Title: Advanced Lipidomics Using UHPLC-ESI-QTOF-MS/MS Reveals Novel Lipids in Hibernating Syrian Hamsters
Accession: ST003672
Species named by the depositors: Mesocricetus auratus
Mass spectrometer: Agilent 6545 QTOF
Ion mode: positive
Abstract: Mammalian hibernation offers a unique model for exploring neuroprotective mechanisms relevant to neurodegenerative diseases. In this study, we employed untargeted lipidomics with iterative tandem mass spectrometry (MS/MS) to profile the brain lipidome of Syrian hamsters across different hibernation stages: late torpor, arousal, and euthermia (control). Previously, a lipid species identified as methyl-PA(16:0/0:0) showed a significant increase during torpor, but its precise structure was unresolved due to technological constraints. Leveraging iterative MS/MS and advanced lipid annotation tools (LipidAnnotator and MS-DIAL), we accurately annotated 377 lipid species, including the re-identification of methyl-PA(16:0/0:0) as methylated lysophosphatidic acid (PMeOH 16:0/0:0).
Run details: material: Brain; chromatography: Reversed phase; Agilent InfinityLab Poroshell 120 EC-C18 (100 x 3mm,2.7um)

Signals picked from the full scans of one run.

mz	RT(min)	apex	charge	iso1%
213.009	10.83	5.0e2	-	-
167.155	10.83	5.1e2	-	-
571.461	10.83	4.2e2	-	-
676.527	10.85	8.5e2	-	-
752.558	10.85	1.3e3	-	-
236.128	10.86	3.9e2	-	-
333.334	10.86	4.9e2	-	-
677.530	10.86	3.8e2	-	-
190.942	10.87	1.0e3	-	-
513.418	10.88	3.9e2	-	-
162.112	10.89	4.1e2	-	-
178.123	10.89	4.1e2	-	-
742.571	10.89	4.0e2	-	-
780.567	10.90	1.2e3	-	-
106.966	10.94	6.7e2	-	-
799.544	10.95	9.2e2	-	-
442.337	10.95	6.8e2	-	-
781.571	10.95	4.2e2	-	-
820.522	10.96	1.1e3	1	43
399.317	10.96	4.6e2	-	-
165.055	10.96	4.5e2	-	-
924.014	10.97	3.9e2	-	-
815.634	10.99	7.5e2	1	71
778.565	11.00	1.2e3	-	-
294.206	11.00	4.0e2	-	-
812.615	11.01	1.5e3	-	-
836.616	11.01	1.1e3	1	50
814.676	11.01	5.4e2	-	-
312.362	11.01	3.9e2	-	-
796.665	11.02	4.9e2	1	70
834.608	11.02	4.6e2	-	-
813.619	11.04	8.3e2	1	35
836.657	11.04	5.1e2	-	-
403.233	11.04	4.8e2	-	-
178.128	11.05	3.7e2	-	-
453.397	11.06	4.2e2	-	-
443.343	11.06	3.9e2	-	-
801.620	11.06	3.9e2	-	-
770.604	11.08	1.5e3	-	-
182.165	11.08	4.1e2	-	-
500.379	11.09	5.4e2	-	-
230.957	11.09	3.9e2	-	-
658.538	11.09	7.6e2	1	42
399.317	11.09	4.1e2	-	-
850.591	11.09	3.9e2	-	-
786.681	11.10	1.0e3	1	59
808.663	11.10	7.1e2	-	-
771.609	11.10	6.4e2	-	-
663.490	11.10	4.0e2	-	-
828.509	11.12	5.5e2	-	-
238.092	11.12	4.7e2	-	-
732.552	11.13	8.0e2	1	57
893.657	11.13	5.5e2	-	-
151.096	11.13	4.7e2	-	-
699.566	11.13	4.7e2	-	-
936.617	11.13	1.3e3	1	55
1018.621	11.13	3.7e2	-	-
608.608	11.14	4.7e2	-	-
892.654	11.15	1.0e3	-	-
800.617	11.17	6.1e2	-	-
477.368	11.19	5.2e2	-	-
805.579	11.20	6.9e2	1	50
100.076	11.20	4.2e2	-	-
610.577	11.23	7.5e2	-	-
388.318	11.23	5.9e2	-	-
838.535	11.23	5.5e2	-	-
879.588	11.23	5.2e2	-	-
506.391	11.23	4.8e2	-	-
592.565	11.23	7.1e2	-	-
419.276	11.23	4.8e2	-	-
841.651	11.23	4.8e2	-	-
912.679	11.23	4.0e2	-	-
461.286	11.24	6.4e2	-	-
892.608	11.24	5.2e2	1	70
898.596	11.24	4.1e2	-	-
424.338	11.24	3.7e2	-	-
816.553	11.26	8.5e2	1	47
852.622	11.26	7.3e2	-	-
770.628	11.26	4.6e2	-	-
444.308	11.26	4.4e2	-	-
558.423	11.26	4.1e2	-	-
852.570	11.26	4.1e2	-	-
611.580	11.26	4.1e2	-	-
836.602	11.29	1.6e3	1	63
429.289	11.29	1.1e3	1	28
636.592	11.29	6.9e2	-	-
778.574	11.29	6.9e2	-	-
618.578	11.29	6.2e2	-	-
396.308	11.29	5.2e2	-	-
405.368	11.29	4.3e2	-	-
902.629	11.31	1.2e3	1	58
439.382	11.31	8.3e2	-	-
842.605	11.31	6.9e2	-	-
395.355	11.31	4.5e2	-	-
456.285	11.31	4.3e2	-	-
463.316	11.31	4.2e2	-	-
796.522	11.33	1.6e3	-	-
705.561	11.33	7.2e2	-	-
445.381	11.33	5.4e2	-	-
854.525	11.33	5.0e2	-	-
